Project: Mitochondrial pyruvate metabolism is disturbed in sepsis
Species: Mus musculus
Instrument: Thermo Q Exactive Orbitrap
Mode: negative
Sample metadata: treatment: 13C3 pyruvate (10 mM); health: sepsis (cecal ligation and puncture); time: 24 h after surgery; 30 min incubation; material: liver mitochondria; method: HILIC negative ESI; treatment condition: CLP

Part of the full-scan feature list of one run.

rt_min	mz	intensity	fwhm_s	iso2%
0.79	116.928	6.4e7	3	-
0.91	116.928	2.8e7	4	-
1.00	305.021	6.2e7	3	-
1.06	141.017	2.2e8	3	-
1.06	223.019	4.2e7	28	-
1.07	305.021	7.4e7	5	1
1.07	387.024	6.4e7	12	2
1.07	469.028	4.8e7	11	3
1.07	551.031	3.3e7	10	3
1.08	633.034	2.4e7	10	5
1.08	715.036	2.4e7	9	5
1.10	180.087	1.1e8	10	1
1.14	141.017	1.8e8	5	-
1.21	141.017	1.6e8	2	-
1.25	141.017	1.6e8	7	-
1.35	141.017	1.5e8	2	-
1.40	141.017	1.5e8	3	-
1.43	141.017	1.6e8	11	-
1.46	212.074	1.6e7	14	-
1.49	180.087	4.2e7	9	-
1.51	145.062	2.5e7	3	1
1.55	483.132	4.1e7	2	3
1.56	765.225	2.3e7	2	8
1.60	75.916	6.4e7	3	-
1.61	401.128	1.1e9	10	3
1.61	743.244	7.5e7	9	9
1.62	683.223	1.1e9	8	8
1.62	341.106	7.2e8	9	2
1.62	75.916	7.5e7	3	-
1.62	387.112	4.0e7	10	4
1.62	1025.333	3.2e7	12	15
1.62	76.028	2.1e7	5	-
1.67	75.916	4.0e7	3	-
1.73	550.180	7.8e8	11	4
1.73	75.916	2.4e7	6	-
1.74	75.916	2.0e7	2	-
1.76	892.292	6.9e7	13	-
1.90	208.064	4.0e8	21	1
1.93	210.060	1.8e7	60	-
1.95	235.972	1.8e7	5	-
